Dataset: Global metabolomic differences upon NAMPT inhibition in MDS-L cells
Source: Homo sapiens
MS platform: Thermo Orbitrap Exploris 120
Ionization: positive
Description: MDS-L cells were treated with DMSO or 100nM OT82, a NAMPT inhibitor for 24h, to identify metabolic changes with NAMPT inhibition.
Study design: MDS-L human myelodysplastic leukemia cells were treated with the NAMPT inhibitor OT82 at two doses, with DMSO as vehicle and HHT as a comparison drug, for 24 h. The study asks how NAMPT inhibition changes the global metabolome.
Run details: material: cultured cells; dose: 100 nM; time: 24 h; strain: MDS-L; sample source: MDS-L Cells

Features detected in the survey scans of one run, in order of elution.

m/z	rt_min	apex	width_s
242.100	1.71	9.6e4	2
104.071	1.71	4.2e4	59
247.167	1.72	4.4e5	1
173.078	1.72	2.3e5	1
112.520	1.72	8.0e4	3
271.227	1.72	5.4e4	56
151.096	1.72	3.9e4	1
316.804	1.72	8.1e4	1
178.123	1.72	7.7e4	1
312.132	1.72	5.0e4	1
208.133	1.72	4.5e4	2
227.983	1.73	9.5e4	10
273.097	1.73	8.3e4	60
148.958	1.73	7.5e4	2
184.058	1.73	5.9e4	4
201.008	1.73	3.4e4	30
243.183	1.73	1.2e5	1
384.772	1.73	7.6e4	1
256.850	1.74	1.6e5	1
302.196	1.74	1.0e5	1
351.243	1.74	8.8e4	1
230.140	1.74	5.4e4	2
221.170	1.74	4.1e4	1
828.424	1.74	4.7e5	1
827.923	1.74	4.6e5	1
621.445	1.74	4.0e5	1
621.194	1.74	3.1e5	1
621.319	1.74	2.9e5	1
621.570	1.74	2.4e5	1
709.648	1.74	2.3e5	1
263.684	1.74	2.3e5	1
710.508	1.74	2.1e5	1
263.935	1.74	1.7e5	1
267.785	1.74	1.6e5	1
334.730	1.74	8.6e4	1
252.678	1.74	8.0e4	1
242.175	1.74	6.6e4	1
712.363	1.75	4.8e5	1
712.506	1.75	4.8e5	1
712.077	1.75	3.8e5	1
830.589	1.75	3.6e5	1
830.756	1.75	3.4e5	1
623.319	1.75	2.5e5	1
712.650	1.75	2.4e5	1
195.123	1.75	2.2e5	1
706.083	1.75	1.9e5	1
623.444	1.75	1.8e5	1
267.985	1.75	1.6e5	1
623.193	1.75	1.3e5	1
623.569	1.75	1.3e5	1
334.479	1.75	1.1e5	1
324.420	1.75	1.1e5	1
324.621	1.75	1.0e5	1
708.654	1.75	1.0e5	1
192.138	1.75	9.5e4	1
166.086	1.75	8.2e4	2
232.154	1.75	6.9e4	1
252.929	1.75	4.3e4	1
298.097	1.75	4.6e5	1
706.227	1.75	1.5e5	1
708.368	1.75	1.2e5	1
299.695	1.75	1.2e5	1
826.262	1.75	1.0e5	1
708.511	1.75	8.2e4	1
708.225	1.75	8.2e4	1
170.469	1.75	7.4e4	6
317.882	1.75	6.6e4	1
304.865	1.75	6.4e4	1
288.688	1.75	6.0e4	1
270.910	1.75	4.8e4	2
365.078	1.75	4.5e4	1
110.522	1.75	1.4e5	4
314.092	1.75	8.4e4	2
197.992	1.75	4.3e4	11
184.485	1.75	3.8e4	13
490.817	1.75	3.7e4	4
200.991	1.75	3.4e4	9
292.443	1.76	3.8e5	1
347.226	1.76	2.6e5	1
290.591	1.76	2.5e5	1
347.427	1.76	2.4e5	1
256.175	1.76	2.4e5	1
290.791	1.76	2.4e5	1
363.238	1.76	2.2e5	1
362.987	1.76	2.1e5	1
441.788	1.76	2.0e5	1
347.628	1.76	1.9e5	1
336.887	1.76	1.6e5	1
336.720	1.76	1.4e5	1
389.254	1.76	1.4e5	1
404.263	1.76	1.2e5	1
289.523	1.76	1.2e5	1
176.074	1.76	1.1e5	2
284.207	1.76	1.0e5	1
288.904	1.76	9.8e4	1
157.989	1.76	9.5e4	6
101.012	1.76	8.2e4	4
146.118	1.76	7.8e4	1
178.991	1.76	5.7e4	28
157.013	1.76	5.6e4	61
